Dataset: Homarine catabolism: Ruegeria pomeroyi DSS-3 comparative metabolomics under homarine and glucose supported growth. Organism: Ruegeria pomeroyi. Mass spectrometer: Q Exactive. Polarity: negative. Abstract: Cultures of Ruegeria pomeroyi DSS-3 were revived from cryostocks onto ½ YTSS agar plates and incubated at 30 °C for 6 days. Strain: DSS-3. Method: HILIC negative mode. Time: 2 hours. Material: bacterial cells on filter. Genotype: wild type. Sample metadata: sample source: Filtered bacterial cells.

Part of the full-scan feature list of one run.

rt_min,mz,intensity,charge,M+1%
8.53,191.0567,3.7e4,-,-
8.55,105.0446,2.6e5,-,-
8.55,92.0242,2.6e5,-,-
8.55,110.0348,2.1e5,-,-
8.55,157.0510,1.8e5,-,-
8.55,66.0085,1.3e5,-,-
8.55,134.0713,7.5e4,-,-
8.55,161.0824,5.5e4,-,-
8.57,136.0506,2.3e5,-,-
8.57,131.0353,2.2e5,-,-
8.57,133.0509,2.2e5,-,-
8.57,159.0667,1.6e5,-,-
8.57,90.0085,7.5e4,-,-
8.57,190.0728,6.9e4,-,-
8.57,135.0553,6.3e4,-,-
8.57,213.0883,6.2e4,-,-
8.57,119.0239,6.0e4,-,-
8.57,225.0891,5.9e4,-,-
8.57,210.0780,5.6e4,-,-
8.57,228.0887,5.6e4,-,-
8.57,127.0502,5.5e4,-,-
8.57,183.0668,4.5e4,-,-
8.57,85.0395,4.2e4,-,-
8.57,166.0614,4.0e4,-,-
8.57,116.0342,3.8e4,-,-
8.57,123.8392,3.5e4,-,-
8.57,163.8956,3.4e4,-,-
8.58,61.0166,8.2e4,-,-
8.58,135.0666,5.6e4,-,-
8.58,92.0322,3.3e4,-,-
8.62,194.9393,1.0e5,-,-
8.62,61.0259,4.5e4,-,-
8.62,122.9664,4.2e4,-,-
8.63,67.0289,6.6e4,-,-
8.63,129.0546,3.6e4,-,-
8.65,313.9311,5.1e4,-,-
8.65,234.9323,4.1e4,-,-
8.65,84.0272,3.8e4,-,-
8.65,115.0056,3.7e4,-,-
8.65,134.9720,3.7e4,-,-
8.66,174.9539,1.1e5,-,-
8.66,89.0132,5.5e4,-,-
8.66,213.0883,3.8e4,-,-
8.68,186.0777,1.6e5,-,-
8.68,235.9533,8.6e4,-,-
8.68,155.9460,6.8e4,-,-
8.68,123.9009,6.2e4,-,-
8.68,119.0603,4.7e4,-,-
8.68,234.9213,3.9e4,-,-
8.68,292.1918,3.7e4,-,-
8.69,173.9567,1.9e5,-,-
8.69,156.9431,4.7e4,-,-
8.69,74.9925,3.7e4,-,-
8.71,310.9021,1.1e5,-,-
8.71,175.0206,9.6e4,-,-
8.71,116.0705,8.9e4,-,-
8.71,292.8914,7.5e4,-,-
8.72,128.0091,1.3e5,-,-
8.72,136.0119,1.1e5,-,-
8.72,165.0773,7.2e4,-,-
8.72,110.0428,5.7e4,-,-
8.72,117.0909,5.3e4,-,-
8.72,98.0347,4.1e4,-,-
8.72,136.8764,3.9e4,-,-
8.74,138.8742,4.9e4,-,-
8.74,150.0411,4.9e4,-,-
8.75,213.7833,6.8e4,-,-
8.75,184.0619,5.8e4,-,-
8.75,230.9163,5.5e4,-,-
8.75,123.0188,5.0e4,-,-
8.75,100.0028,4.9e4,-,-
8.75,133.0590,4.7e4,-,-
8.75,140.0454,4.4e4,-,-
8.75,152.0416,4.3e4,-,-
8.75,87.0188,3.9e4,-,-
8.75,166.0613,3.7e4,-,-
8.75,110.0236,3.4e4,-,-
8.77,194.9053,1.5e5,-,-
8.79,424.5792,7.5e4,-,-
8.79,154.0420,5.7e4,-,-
8.79,233.9239,4.7e4,-,-
8.79,306.9307,4.6e4,-,-
8.79,108.9950,3.8e4,-,-
8.79,146.0238,3.5e4,-,-
8.80,364.8892,1.0e5,-,-
8.80,268.9014,6.1e4,-,-
8.80,289.9084,3.9e4,-,-
8.80,107.0370,3.3e4,-,-
8.82,134.8935,3.2e5,-,-
8.82,151.0251,2.1e5,-,-
8.82,124.1208,1.2e5,-,-
8.82,119.0239,6.7e4,-,-
8.83,288.9089,3.0e5,-,-
8.83,138.0186,4.2e4,-,-
8.83,115.0057,3.8e4,-,-
8.86,214.0805,1.0e5,-,-
8.86,168.8354,8.4e4,-,-
8.86,172.8295,7.6e4,-,-
8.86,304.9334,4.7e4,-,-
8.86,61.0132,4.3e4,-,-
8.90,227.2013,4.7e4,-,-
8.91,90.0085,4.6e4,-,-
8.91,135.0665,4.4e4,-,-
8.91,139.0503,4.0e4,-,-
8.91,82.0479,4.0e4,-,-
8.93,67.0289,5.6e4,-,-
8.93,170.9960,5.0e4,-,-
8.93,200.0935,4.7e4,-,-
8.93,116.0243,4.7e4,-,-
8.93,174.0774,4.2e4,-,-
8.93,440.1658,3.5e4,-,-
8.94,293.1144,1.4e5,-,-
8.94,135.8937,7.6e4,-,-
8.96,164.0344,4.6e4,-,-
8.96,132.8991,4.2e4,-,-
8.96,238.1275,4.0e4,-,-
8.96,339.0704,3.8e4,-,-
8.97,74.9606,5.5e4,-,-
8.97,150.8857,5.1e4,-,-
8.97,147.0291,4.9e4,-,-
8.99,80.9639,3.3e5,-,-
8.99,128.9980,1.4e5,-,-
8.99,170.8324,9.0e4,-,-
8.99,329.1526,5.3e4,-,-
9.01,209.9337,3.4e5,-,-
9.01,328.1685,1.7e5,1,14
9.01,211.9307,1.4e5,1,26
9.01,293.1759,1.3e5,-,-
9.01,129.0601,3.2e4,-,-
9.02,188.0921,1.7e5,-,-
9.02,260.1333,1.6e5,-,-
9.02,242.1033,8.2e4,-,-
9.02,281.1119,6.3e4,-,-
9.02,227.0227,6.3e4,-,-
9.02,273.1013,4.9e4,-,-
9.02,289.9084,3.5e4,-,-
9.04,138.0662,1.0e5,-,-
9.04,173.8280,5.8e4,-,-
9.04,295.1065,4.2e4,-,-
9.05,163.0616,3.0e5,-,-
9.05,148.0506,2.9e5,-,-
9.05,122.0348,2.7e5,-,-
9.05,90.9701,2.6e5,-,-
9.05,84.0191,2.1e5,-,-
9.05,72.9918,2.0e5,-,-
9.05,179.0566,1.9e5,-,-
9.05,110.0348,1.7e5,-,-
9.05,98.0235,1.7e5,-,-
9.05,96.9588,1.7e5,-,-
9.05,95.0238,1.7e5,-,-
9.05,124.0504,1.5e5,-,-
9.05,175.0617,1.5e5,-,-
9.05,125.0345,1.5e5,-,-
9.05,111.0188,1.5e5,-,-
9.05,156.9956,1.4e5,-,-
9.05,152.0454,1.3e5,-,-
9.05,108.0191,1.3e5,-,-
9.05,112.0141,1.2e5,-,-
9.05,149.0458,1.1e5,-,-
9.05,137.0346,1.1e5,-,-
9.05,126.0298,9.9e4,-,-
9.05,140.0454,9.6e4,-,-
9.05,150.0298,8.1e4,-,-
9.05,138.0298,7.8e4,-,-
9.05,113.0344,7.8e4,-,-
9.05,72.0079,7.7e4,-,-
9.05,151.0615,7.7e4,-,-
9.05,160.0619,7.6e4,-,-
9.05,119.0240,7.3e4,-,-
9.05,116.0341,7.0e4,-,-
9.05,98.0347,7.0e4,-,-
9.05,127.0502,6.7e4,-,-
9.05,95.9749,6.5e4,-,-
9.05,123.0664,5.7e4,-,-
9.05,139.0502,5.0e4,-,-
9.05,186.0432,4.0e4,-,-
9.05,174.9538,3.3e4,-,-
9.07,173.0559,5.4e4,-,-
9.07,317.0882,3.9e4,-,-
9.09,156.0422,9.4e4,-,-
9.09,212.9280,9.1e4,-,-
9.10,130.9562,3.0e5,-,-
9.10,223.0285,1.7e5,-,-
9.10,112.9981,1.1e5,-,-
9.10,155.9101,9.1e4,-,-
9.10,69.0081,7.7e4,-,-
9.12,136.8906,2.1e5,-,-
9.12,187.0969,1.2e5,-,-
9.12,157.9073,7.8e4,-,-
9.12,152.8827,5.9e4,-,-
9.12,158.0394,5.2e4,-,-
9.12,132.9922,3.4e4,-,-
9.13,225.0255,1.7e5,-,-
9.13,154.0864,3.8e4,-,-
9.13,335.9021,3.6e4,-,-
9.15,130.0400,2.5e5,-,-
9.15,171.0667,2.3e5,-,-
9.15,107.0432,2.0e5,-,-
9.15,186.0778,1.6e5,-,-
9.15,107.0239,1.5e5,-,-
